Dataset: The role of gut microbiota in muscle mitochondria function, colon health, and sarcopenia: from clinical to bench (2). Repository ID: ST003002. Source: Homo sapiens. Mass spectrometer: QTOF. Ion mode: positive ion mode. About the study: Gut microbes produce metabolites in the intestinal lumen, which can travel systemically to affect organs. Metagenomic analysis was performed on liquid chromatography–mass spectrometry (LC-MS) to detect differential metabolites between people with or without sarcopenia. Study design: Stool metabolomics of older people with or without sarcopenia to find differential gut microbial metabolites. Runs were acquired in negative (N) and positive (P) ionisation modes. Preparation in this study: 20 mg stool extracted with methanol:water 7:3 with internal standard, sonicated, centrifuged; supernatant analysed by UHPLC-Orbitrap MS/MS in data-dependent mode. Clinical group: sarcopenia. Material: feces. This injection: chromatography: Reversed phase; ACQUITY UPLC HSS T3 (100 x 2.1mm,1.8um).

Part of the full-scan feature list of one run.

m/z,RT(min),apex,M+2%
263.126,4.26,4.7e2,-
124.076,4.26,4.1e2,-
219.137,4.26,3.6e2,-
355.172,4.26,3.2e2,-
299.011,4.27,5.9e2,-
223.025,4.27,5.7e2,-
652.873,4.27,4.8e2,-
353.168,4.27,4.2e2,-
211.115,4.27,2.6e2,-
141.023,4.28,7.6e2,-
265.024,4.28,5.8e2,-
650.394,4.28,5.7e2,-
159.992,4.28,3.8e2,-
80.948,4.28,2.9e2,-
334.126,4.28,4.4e2,-
674.885,4.31,5.1e2,-
385.219,4.32,3.4e2,-
381.188,4.32,2.6e2,-
337.163,4.33,6.2e2,-
672.409,4.33,4.3e2,-
405.245,4.33,4.2e2,-
314.280,4.34,8.8e2,-
264.075,4.35,8.3e2,-
101.096,4.35,8.1e2,-
491.261,4.35,5.0e2,-
216.113,4.35,4.6e2,-
694.421,4.35,4.3e2,-
696.898,4.35,3.9e2,-
201.087,4.36,7.7e2,-
343.103,4.36,6.4e2,-
130.159,4.36,4.3e2,-
83.085,4.37,6.6e2,-
57.071,4.37,5.7e2,-
283.083,4.37,4.9e2,-
145.018,4.37,3.4e2,-
182.081,4.38,5.7e2,-
245.123,4.38,4.8e2,-
164.071,4.38,4.3e2,-
55.054,4.39,6.1e2,-
716.433,4.39,3.2e2,-
302.987,4.42,6.6e2,-
269.136,4.42,5.3e2,-
430.331,4.42,5.3e2,-
367.209,4.42,4.6e2,-
383.203,4.42,3.1e2,-
507.255,4.43,7.5e2,-
95.085,4.43,4.1e2,-
365.193,4.43,4.0e2,-
234.999,4.43,3.8e2,-
269.173,4.43,3.0e2,-
309.167,4.44,5.2e2,-
197.154,4.44,4.2e2,-
213.148,4.44,2.5e2,-
195.138,4.45,5.2e2,-
286.143,4.46,3.9e2,-
134.091,4.47,9.1e2,-
195.139,4.47,8.8e2,-
161.079,4.47,3.2e2,-
135.098,4.48,9.7e2,-
495.281,4.48,9.1e2,-
162.088,4.48,8.5e2,-
446.258,4.48,8.2e2,-
472.292,4.48,8.1e2,-
258.129,4.48,5.4e2,-
282.211,4.48,4.4e2,-
147.098,4.48,4.3e2,-
163.093,4.49,1.1e3,-
133.084,4.49,4.3e2,-
306.264,4.50,7.6e2,-
124.076,4.50,3.6e2,-
265.141,4.51,8.5e2,-
259.940,4.51,2.9e2,-
80.948,4.51,2.4e2,-
225.148,4.52,9.3e2,-
333.180,4.52,4.1e2,-
226.107,4.52,3.5e2,-
373.174,4.53,4.0e2,-
95.049,4.53,3.8e2,-
251.125,4.54,6.6e2,-
367.209,4.54,6.4e2,-
197.117,4.54,4.8e2,-
267.120,4.54,4.6e2,-
307.152,4.54,4.4e2,-
93.069,4.54,3.4e2,-
263.125,4.54,3.1e2,-
253.180,4.54,3.0e2,-
165.129,4.54,2.8e2,-
214.988,4.54,2.8e2,-
211.133,4.55,7.4e2,-
211.169,4.55,3.9e2,-
269.174,4.55,3.5e2,-
237.110,4.55,3.3e2,-
235.132,4.56,6.6e2,-
337.162,4.56,5.3e2,-
127.075,4.56,4.7e2,-
199.133,4.56,4.6e2,-
193.122,4.56,3.6e2,-
381.187,4.56,3.3e2,-
338.161,4.57,5.2e2,-
219.137,4.57,3.9e2,-
